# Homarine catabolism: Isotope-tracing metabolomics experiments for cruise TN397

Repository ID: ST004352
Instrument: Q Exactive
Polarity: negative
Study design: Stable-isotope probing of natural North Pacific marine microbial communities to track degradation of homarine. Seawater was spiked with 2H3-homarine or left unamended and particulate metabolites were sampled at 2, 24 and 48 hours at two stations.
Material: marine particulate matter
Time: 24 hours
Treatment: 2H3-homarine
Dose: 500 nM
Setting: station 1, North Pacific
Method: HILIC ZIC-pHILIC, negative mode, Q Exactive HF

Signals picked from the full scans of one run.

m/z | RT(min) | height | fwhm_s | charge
115.0138 | 11.67 | 5.1e4 | 4 | -
95.0603 | 11.67 | 4.8e4 | 33 | -
122.0349 | 11.68 | 3.2e5 | 17 | -
66.0085 | 11.68 | 3.1e5 | 15 | -
131.0354 | 11.70 | 3.5e5 | 29 | -
104.0342 | 11.70 | 1.6e5 | 6 | -
198.0781 | 11.70 | 1.3e5 | 17 | -
183.0669 | 11.70 | 7.3e4 | 16 | -
174.0666 | 11.70 | 6.5e4 | 14 | -
185.0827 | 11.70 | 5.4e4 | 14 | -
158.0464 | 11.70 | 5.3e4 | 14 | -
201.0776 | 11.70 | 5.3e4 | 16 | -
268.9015 | 11.70 | 4.8e4 | 7 | -
134.9596 | 11.71 | 2.3e5 | 20 | -
209.9337 | 11.71 | 2.2e5 | 17 | -
155.9461 | 11.71 | 1.7e5 | 14 | -
77.9684 | 11.71 | 1.2e5 | 18 | -
292.8917 | 11.73 | 3.0e5 | 13 | -
370.8690 | 11.73 | 1.5e5 | 6 | -
147.0291 | 11.73 | 1.3e5 | 10 | -
233.9241 | 11.73 | 1.3e5 | 16 | -
211.9309 | 11.73 | 9.5e4 | 14 | -
287.9117 | 11.73 | 8.8e4 | 16 | -
170.9961 | 11.73 | 8.1e4 | 17 | -
132.9534 | 11.73 | 6.8e4 | 11 | -
366.8863 | 11.73 | 6.4e4 | 6 | -
200.0937 | 11.73 | 5.9e4 | 18 | -
212.9284 | 11.73 | 5.5e4 | 15 | -
136.9570 | 11.73 | 5.4e4 | 13 | -
288.9091 | 11.74 | 2.6e5 | 14 | -
116.9274 | 11.74 | 2.6e5 | 168 | -
214.0482 | 11.74 | 1.8e5 | 11 | -
364.8893 | 11.74 | 1.5e5 | 9 | -
311.9018 | 11.74 | 1.4e5 | 6 | -
156.9432 | 11.74 | 1.3e5 | 18 | -
61.0359 | 11.74 | 1.0e5 | 57 | -
234.9213 | 11.74 | 1.0e5 | 13 | -
157.0113 | 11.74 | 6.5e4 | 51 | -
135.9700 | 11.74 | 5.8e4 | 20 | -
134.9722 | 11.74 | 4.7e4 | 18 | -
195.9054 | 11.74 | 4.5e4 | 9 | -
130.9563 | 11.76 | 1.6e5 | 14 | -
94.9622 | 11.76 | 5.8e4 | 17 | -
174.9541 | 11.77 | 3.6e5 | 19 | -
194.9054 | 11.77 | 2.6e5 | 29 | -
312.8990 | 11.77 | 8.8e4 | 14 | -
164.0709 | 11.77 | 5.9e4 | 14 | -
117.9276 | 11.77 | 4.3e4 | 7 | -
108.0192 | 11.79 | 2.6e5 | 13 | -
95.0276 | 11.79 | 7.5e4 | 16 | -
171.1383 | 11.79 | 6.6e4 | 42 | -
93.0191 | 11.79 | 4.9e4 | 17 | -
175.0617 | 11.80 | 1.7e5 | 6 | -
119.0240 | 11.80 | 1.4e5 | 9 | -
78.9657 | 11.80 | 1.2e5 | 18 | -
94.9306 | 11.80 | 1.1e5 | 11 | -
138.0186 | 11.80 | 9.2e4 | 15 | -
211.9119 | 11.80 | 8.0e4 | 15 | -
167.0569 | 11.80 | 7.5e4 | 8 | -
156.0558 | 11.80 | 5.6e4 | 23 | -
115.0291 | 11.80 | 5.3e4 | 31 | -
248.7663 | 11.80 | 4.1e4 | 10 | -
89.0232 | 11.82 | 1.3e5 | 112 | -
346.0560 | 11.82 | 1.2e5 | 22 | -
133.0397 | 11.82 | 9.8e4 | 6 | -
212.2354 | 11.82 | 6.4e4 | 4 | -
146.0543 | 11.82 | 5.9e4 | 5 | -
107.0370 | 11.82 | 5.7e4 | 15 | -
115.0057 | 11.82 | 5.0e4 | 12 | -
188.0559 | 11.83 | 1.3e5 | 15 | -
214.0806 | 11.83 | 1.0e5 | 24 | -
190.0728 | 11.83 | 9.0e4 | 29 | -
210.0781 | 11.83 | 7.1e4 | 26 | -
211.0374 | 11.83 | 6.7e4 | 8 | -
150.9372 | 11.83 | 5.8e4 | 28 | -
158.0715 | 11.83 | 4.8e4 | 10 | -
92.0324 | 11.85 | 6.7e4 | 37 | -
185.0825 | 11.85 | 4.8e4 | 14 | -
283.2644 | 11.87 | 1.5e5 | 45 | -
76.0028 | 11.88 | 1.1e5 | 14 | -
134.8936 | 11.88 | 7.0e4 | 25 | -
227.0574 | 11.88 | 5.2e4 | 12 | -
179.0567 | 11.88 | 5.2e4 | 6 | -
126.0299 | 11.88 | 4.8e4 | 6 | -
151.0616 | 11.88 | 4.6e4 | 17 | -
123.0189 | 11.90 | 1.1e5 | 20 | -
166.0614 | 11.90 | 8.7e4 | 17 | -
115.0502 | 11.90 | 5.4e4 | 6 | -
109.9409 | 11.90 | 3.9e4 | 10 | -
257.9391 | 11.91 | 9.8e4 | 7 | -
76.9868 | 11.94 | 2.1e5 | 7 | -
104.0243 | 11.94 | 8.8e4 | 40 | -
137.0459 | 11.94 | 8.1e4 | 20 | -
178.0616 | 11.94 | 7.9e4 | 7 | -
150.0300 | 11.94 | 7.4e4 | 26 | -
135.0666 | 11.94 | 7.1e4 | 36 | -
132.9932 | 11.94 | 6.5e4 | 7 | -
151.0504 | 11.94 | 5.1e4 | 12 | -
94.0399 | 11.94 | 5.1e4 | 27 | -
142.0400 | 11.94 | 5.0e4 | 15 | -
203.0933 | 11.94 | 4.7e4 | 9 | -
148.0620 | 11.94 | 4.3e4 | 13 | -
61.0012 | 11.96 | 3.3e5 | 13 | -
61.0267 | 11.96 | 9.0e4 | 11 | -
91.0388 | 11.99 | 5.3e4 | 7 | -
129.0376 | 12.00 | 6.3e4 | 15 | -
228.0696 | 12.02 | 6.2e4 | 73 | -
112.9844 | 12.02 | 4.1e4 | 6 | -
122.0349 | 12.03 | 3.5e5 | 15 | -
191.0566 | 12.03 | 5.5e4 | 22 | -
225.0890 | 12.03 | 5.0e4 | 18 | -
151.0615 | 12.03 | 4.9e4 | 8 | -
169.0975 | 12.03 | 4.0e4 | 35 | -
320.0111 | 12.05 | 2.1e5 | 14 | -
315.0811 | 12.05 | 6.8e4 | 9 | -
129.0183 | 12.05 | 4.2e4 | 12 | -
212.2350 | 12.05 | 4.2e4 | 11 | -
168.0270 | 12.07 | 1.6e5 | 17 | -
202.0030 | 12.08 | 6.9e4 | 18 | -
154.0613 | 12.08 | 6.9e4 | 6 | -
93.0002 | 12.08 | 5.2e4 | 6 | -
186.0252 | 12.10 | 1.7e5 | 18 | -
129.0911 | 12.10 | 1.3e5 | 115 | -
315.0687 | 12.10 | 9.8e4 | 13 | -
107.0370 | 12.10 | 7.8e4 | 6 | -
160.0620 | 12.10 | 7.7e4 | 36 | -
94.0035 | 12.10 | 7.4e4 | 16 | -
126.0298 | 12.10 | 5.8e4 | 10 | -
158.0463 | 12.10 | 5.5e4 | 29 | -
191.0933 | 12.10 | 5.0e4 | 19 | -
337.0509 | 12.10 | 4.4e4 | 10 | -
194.9964 | 12.11 | 1.8e5 | 12 | -
488.1620 | 12.11 | 7.2e4 | 7 | -
113.0232 | 12.11 | 3.8e4 | 13 | -
61.0269 | 12.13 | 8.7e4 | 13 | -
377.0857 | 12.16 | 1.1e5 | 11 | -
181.0136 | 12.16 | 1.1e5 | 17 | -
143.0342 | 12.19 | 5.0e4 | 20 | -
288.9090 | 12.20 | 4.3e4 | 15 | -
257.9392 | 12.22 | 5.4e4 | 7 | -
232.9244 | 12.23 | 1.3e5 | 22 | -
78.9656 | 12.23 | 4.4e4 | 35 | -
310.9022 | 12.26 | 5.8e4 | 16 | -
112.0393 | 12.26 | 5.1e4 | 12 | -
157.0114 | 12.26 | 5.1e4 | 19 | -
115.0290 | 12.26 | 4.3e4 | 15 | -
117.0447 | 12.26 | 3.8e4 | 30 | -
217.0830 | 12.26 | 3.8e4 | 6 | -
99.0076 | 12.28 | 4.2e4 | 25 | -
178.0615 | 12.28 | 3.8e4 | 13 | -
131.0815 | 12.30 | 8.9e4 | 10 | -
164.0457 | 12.30 | 8.6e4 | 5 | -
61.0042 | 12.30 | 7.1e4 | 9 | -
151.0616 | 12.30 | 5.0e4 | 15 | -
91.0388 | 12.30 | 4.3e4 | 5 | -
174.0779 | 12.30 | 4.2e4 | 17 | -
167.0569 | 12.30 | 3.9e4 | 11 | -
174.0876 | 12.31 | 8.7e4 | 9 | -
152.9702 | 12.31 | 5.2e4 | 65 | -
82.9598 | 12.33 | 6.0e4 | 72 | -
80.0106 | 12.34 | 4.7e4 | 21 | -
257.9391 | 12.34 | 4.5e4 | 20 | -
194.9392 | 12.34 | 4.2e4 | 14 | -
107.0370 | 12.36 | 5.0e4 | 6 | -
142.0400 | 12.36 | 4.2e4 | 10 | -
88.0392 | 12.41 | 1.6e5 | 12 | -
172.0094 | 12.41 | 6.2e4 | 13 | -
154.0113 | 12.41 | 5.3e4 | 8 | -
61.0271 | 12.44 | 1.1e5 | 26 | -
214.0806 | 12.44 | 1.0e5 | 10 | -
131.0354 | 12.45 | 3.3e5 | 11 | -
429.1249 | 12.45 | 8.9e4 | 9 | -
212.9374 | 12.45 | 4.3e4 | 18 | -
115.0137 | 12.45 | 4.0e4 | 11 | -
151.0504 | 12.45 | 4.0e4 | 11 | -
170.9961 | 12.51 | 3.9e4 | 8 | -
137.9396 | 12.53 | 1.5e5 | 93 | -
117.9276 | 12.53 | 4.8e4 | 5 | -
61.0430 | 12.55 | 4.7e4 | 13 | -
61.0360 | 12.58 | 1.1e5 | 20 | -
61.0368 | 12.58 | 5.8e4 | 8 | -
136.9570 | 12.61 | 3.8e4 | 10 | -
80.0242 | 12.62 | 5.0e4 | 29 | -
139.0502 | 12.64 | 7.8e4 | 8 | -
193.0725 | 12.64 | 5.3e4 | 13 | -
153.0296 | 12.64 | 5.0e4 | 17 | -
165.0406 | 12.64 | 4.1e4 | 7 | -
135.9441 | 12.66 | 3.5e5 | 110 | -
135.9700 | 12.66 | 4.8e4 | 41 | -
103.0389 | 12.66 | 4.5e4 | 8 | -
122.0348 | 12.69 | 3.9e5 | 9 | -
143.0352 | 12.69 | 5.2e4 | 7 | -
108.0322 | 12.69 | 4.9e4 | 19 | -
239.1056 | 12.69 | 4.1e4 | 9 | -
115.0502 | 12.69 | 4.1e4 | 12 | -
165.0185 | 12.70 | 1.1e5 | 16 | -
126.0298 | 12.70 | 4.5e4 | 7 | -
176.0822 | 12.70 | 4.5e4 | 9 | -
132.0386 | 12.70 | 4.0e4 | 7 | -
125.0710 | 12.70 | 3.8e4 | 11 | -
167.0568 | 12.72 | 4.5e4 | 17 | -
157.0113 | 12.73 | 5.5e4 | 21 | -
243.0997 | 12.75 | 4.2e4 | 6 | -
150.9373 | 12.76 | 5.3e4 | 9 | -
129.0182 | 12.76 | 5.1e4 | 22 | -
203.0933 | 12.76 | 4.8e4 | 11 | -
212.9373 | 12.76 | 4.4e4 | 10 | -
171.0056 | 12.81 | 7.6e4 | 18 | -
80.0106 | 12.81 | 5.4e4 | 14 | -
147.0289 | 12.83 | 3.2e5 | 13 | -
97.0032 | 12.83 | 5.1e4 | 16 | -
123.0665 | 12.83 | 4.2e4 | 7 | -
180.9574 | 12.86 | 6.2e4 | 54 | -
118.0215 | 12.87 | 5.3e4 | 7 | -
121.0590 | 12.87 | 5.2e4 | 26 | -
164.0651 | 12.89 | 3.8e4 | 14 | -
144.9744 | 12.89 | 3.7e4 | 12 | -
213.0881 | 12.90 | 9.3e4 | 21 | -
159.0302 | 12.90 | 8.4e4 | 15 | -
211.0734 | 12.90 | 7.7e4 | 22 | -
230.1045 | 12.90 | 7.1e4 | 8 | -
143.0353 | 12.90 | 7.1e4 | 10 | -
123.0301 | 12.90 | 7.0e4 | 6 | -
199.0734 | 12.90 | 6.4e4 | 8 | -
180.0770 | 12.90 | 5.7e4 | 9 | -
98.9728 | 12.90 | 5.5e4 | 7 | -
237.0890 | 12.90 | 5.2e4 | 14 | -
108.0443 | 12.90 | 4.8e4 | 35 | -
137.0709 | 12.90 | 4.5e4 | 17 | -
176.0572 | 12.90 | 4.2e4 | 8 | -
229.0843 | 12.90 | 4.0e4 | 11 | -
61.0018 | 12.94 | 1.2e5 | 8 | -
77.9684 | 12.95 | 4.2e4 | 8 | -
131.0434 | 12.95 | 3.7e4 | 9 | -
68.0242 | 12.97 | 5.5e4 | 9 | -
134.8936 | 12.97 | 5.0e4 | 25 | -
61.0363 | 12.98 | 7.2e4 | 11 | -
149.0540 | 12.98 | 5.6e4 | 19 | -
323.0288 | 12.98 | 5.5e4 | 10 | -
61.0174 | 13.00 | 3.0e5 | 8 | -
101.0232 | 13.00 | 1.7e5 | 23 | -
135.9699 | 13.00 | 4.6e4 | 18 | -
226.9180 | 13.00 | 3.9e4 | 9 | -
341.1089 | 13.01 | 1.7e5 | 12 | -
145.0133 | 13.03 | 2.4e5 | 10 | -
115.0502 | 13.03 | 4.3e4 | 19 | -
98.9728 | 13.03 | 4.1e4 | 8 | -
100.9845 | 13.04 | 1.3e5 | 59 | -
61.0034 | 13.04 | 6.7e4 | 10 | -
188.0935 | 13.06 | 6.0e4 | 18 | -
85.0395 | 13.06 | 5.9e4 | 17 | -
61.0360 | 13.09 | 8.6e4 | 7 | -
158.0715 | 13.09 | 6.1e4 | 21 | -
119.0434 | 13.09 | 4.6e4 | 9 | -
82.0480 | 13.09 | 3.9e4 | 9 | -
117.0193 | 13.11 | 1.1e5 | 30 | -
214.0801 | 13.11 | 1.0e5 | 34 | -
193.0726 | 13.11 | 9.6e4 | 7 | -
122.0713 | 13.11 | 5.1e4 | 12 | -
255.0999 | 13.11 | 4.9e4 | 6 | -
218.0680 | 13.11 | 3.9e4 | 11 | -
160.0701 | 13.11 | 3.9e4 | 4 | -
165.0407 | 13.12 | 6.4e4 | 30 | -
199.0733 | 13.12 | 4.6e4 | 5 | -
123.0666 | 13.12 | 4.4e4 | 14 | -
147.0554 | 13.12 | 4.4e4 | 29 | -
135.0383 | 13.12 | 4.1e4 | 8 | -
96.0443 | 13.12 | 3.7e4 | 7 | -
176.0458 | 13.14 | 6.3e4 | 23 | -
135.0190 | 13.14 | 5.9e4 | 14 | -
199.0620 | 13.14 | 5.7e4 | 14 | -
92.0129 | 13.14 | 5.0e4 | 15 | -
132.0386 | 13.14 | 4.1e4 | 4 | -
205.0726 | 13.15 | 5.7e4 | 36 | -
125.0710 | 13.15 | 5.3e4 | 13 | -
243.0996 | 13.17 | 4.5e4 | 10 | -
228.0696 | 13.19 | 3.8e4 | 16 | -
94.9631 | 13.20 | 3.7e4 | 10 | -
61.0271 | 13.22 | 1.0e5 | 42 | -
61.0430 | 13.22 | 5.1e4 | 16 | -
141.0296 | 13.23 | 5.3e4 | 33 | -
157.0112 | 13.23 | 5.0e4 | 14 | -
91.0209 | 13.25 | 2.5e5 | 215 | -
82.0480 | 13.27 | 7.2e4 | 8 | -
110.0368 | 13.27 | 4.3e4 | 6 | -
158.0351 | 13.28 | 5.9e4 | 24 | -
119.0478 | 13.28 | 4.3e4 | 9 | -
100.9981 | 13.28 | 4.2e4 | 6 | -
185.0462 | 13.30 | 4.6e4 | 19 | -
107.0603 | 13.30 | 4.2e4 | 9 | -
132.0385 | 13.31 | 5.8e4 | 8 | -
131.0433 | 13.31 | 5.6e4 | 23 | -
126.0185 | 13.31 | 4.8e4 | 15 | -
122.0542 | 13.31 | 4.4e4 | 11 | -
98.9728 | 13.31 | 4.1e4 | 14 | -
89.0232 | 13.33 | 1.7e5 | 11 | -
61.0271 | 13.33 | 8.0e4 | 16 | -
141.0659 | 13.33 | 6.1e4 | 15 | -
215.0935 | 13.33 | 4.1e4 | 25 | -
134.0166 | 13.34 | 5.8e4 | 8 | -
164.0569 | 13.34 | 5.7e4 | 16 | -
175.0241 | 13.36 | 2.5e5 | 11 | -
99.0076 | 13.36 | 4.5e4 | 29 | -
149.0824 | 13.38 | 4.6e4 | 12 | -
163.0240 | 13.38 | 4.1e4 | 6 | -
61.0016 | 13.39 | 2.8e5 | 8 | -
144.0194 | 13.39 | 5.0e4 | 17 | -
199.0732 | 13.39 | 4.9e4 | 13 | -
134.8936 | 13.39 | 4.6e4 | 20 | -
109.0508 | 13.39 | 4.5e4 | 33 | -
80.0106 | 13.39 | 4.5e4 | 13 | -
158.0543 | 13.39 | 4.4e4 | 8 | -
180.0771 | 13.41 | 5.6e4 | 10 | -
119.0433 | 13.41 | 4.6e4 | 8 | -
229.0844 | 13.41 | 3.9e4 | 9 | -
203.0570 | 13.41 | 3.7e4 | 13 | -
68.0242 | 13.45 | 5.7e4 | 19 | -
160.0701 | 13.45 | 4.1e4 | 8 | -
93.0334 | 13.47 | 2.9e5 | 212 | -
118.0036 | 13.47 | 5.0e4 | 29 | -
115.0026 | 13.49 | 1.5e5 | 14 | -
214.9335 | 13.49 | 4.6e4 | 8 | -
76.9902 | 13.50 | 1.4e5 | 90 | -
78.9177 | 13.52 | 1.5e5 | 54 | -
199.0619 | 13.52 | 7.0e4 | 27 | -
177.0410 | 13.52 | 6.7e4 | 26 | -
213.0887 | 13.52 | 6.3e4 | 7 | -
167.0567 | 13.52 | 6.2e4 | 51 | -
125.0710 | 13.52 | 4.6e4 | 14 | -
103.0025 | 13.53 | 3.7e5 | 12 | -
210.0591 | 13.53 | 1.1e5 | 37 | -
93.0194 | 13.53 | 5.6e4 | 23 | -
211.0734 | 13.55 | 6.9e4 | 72 | -
170.0465 | 13.55 | 5.7e4 | 15 | -
218.0679 | 13.55 | 5.3e4 | 14 | -
192.0773 | 13.55 | 4.6e4 | 9 | -
148.9609 | 13.56 | 2.0e5 | 68 | -
63.9994 | 13.56 | 8.8e4 | 206 | -
112.0141 | 13.56 | 6.9e4 | 49 | -
109.0032 | 13.56 | 4.6e4 | 6 | -
251.1049 | 13.56 | 4.0e4 | 11 | -
135.9699 | 13.58 | 4.3e4 | 19 | -
141.0005 | 13.59 | 8.6e4 | 94 | -
82.9598 | 13.59 | 6.7e4 | 77 | -
109.0508 | 13.59 | 4.9e4 | 6 | -
134.0167 | 13.59 | 4.8e4 | 8 | -
218.1047 | 13.59 | 4.2e4 | 7 | -
146.0714 | 13.61 | 2.5e5 | 81 | -
161.0824 | 13.61 | 1.6e5 | 60 | -
96.0192 | 13.61 | 7.5e4 | 28 | -
165.0407 | 13.61 | 6.8e4 | 16 | -
229.0841 | 13.61 | 6.7e4 | 14 | -
176.0653 | 13.61 | 6.3e4 | 7 | -
182.0466 | 13.61 | 6.2e4 | 18 | -
158.0544 | 13.61 | 5.8e4 | 26 | -
180.9574 | 13.61 | 5.8e4 | 42 | -
92.0130 | 13.61 | 4.7e4 | 20 | -
139.0616 | 13.61 | 4.7e4 | 11 | -
119.0240 | 13.62 | 2.1e5 | 32 | -
152.0456 | 13.62 | 2.0e5 | 69 | -
112.9981 | 13.62 | 1.6e5 | 130 | -
214.0809 | 13.62 | 1.2e5 | 36 | -
172.0703 | 13.62 | 6.3e4 | 10 | -
257.9391 | 13.62 | 5.5e4 | 8 | -
118.0035 | 13.62 | 5.3e4 | 36 | -
237.0890 | 13.62 | 4.9e4 | 25 | -
123.0382 | 13.62 | 4.7e4 | 6 | -
136.0142 | 13.62 | 4.4e4 | 16 | -
152.9854 | 13.62 | 4.3e4 | 8 | -
111.0381 | 13.62 | 4.2e4 | 7 | -
168.0408 | 13.62 | 3.9e4 | 11 | -
204.0886 | 13.64 | 1.2e5 | 11 | -
162.0301 | 13.64 | 7.9e4 | 29 | -
164.0570 | 13.64 | 7.4e4 | 5 | -
207.0883 | 13.64 | 7.1e4 | 17 | -
185.0462 | 13.64 | 6.2e4 | 18 | -
126.0662 | 13.64 | 4.3e4 | 11 | -
96.0443 | 13.65 | 8.2e4 | 26 | -
103.0290 | 13.65 | 6.8e4 | 52 | -
102.0185 | 13.65 | 4.7e4 | 13 | -
153.0660 | 13.65 | 4.6e4 | 10 | -
80.0106 | 13.65 | 4.4e4 | 10 | -
132.9833 | 13.67 | 3.0e5 | 65 | -
99.0552 | 13.67 | 7.4e4 | 26 | -
212.2356 | 13.67 | 4.3e4 | 6 | -
181.0724 | 13.67 | 4.2e4 | 9 | -
228.0696 | 13.69 | 5.5e4 | 28 | -
211.9119 | 13.69 | 4.9e4 | 17 | -
76.0028 | 13.72 | 3.2e5 | 15 | -
117.0195 | 13.72 | 1.3e5 | 11 | -
127.0502 | 13.72 | 1.2e5 | 13 | -
126.0186 | 13.72 | 6.5e4 | 10 | -
85.0031 | 13.72 | 6.5e4 | 53 | -
134.0543 | 13.72 | 6.1e4 | 20 | -
97.9720 | 13.72 | 6.1e4 | 17 | -
139.0615 | 13.72 | 5.8e4 | 6 | -
135.0383 | 13.72 | 5.7e4 | 12 | -
144.0194 | 13.72 | 5.6e4 | 7 | -
187.0732 | 13.72 | 5.3e4 | 11 | -
226.9166 | 13.72 | 4.2e4 | 14 | -
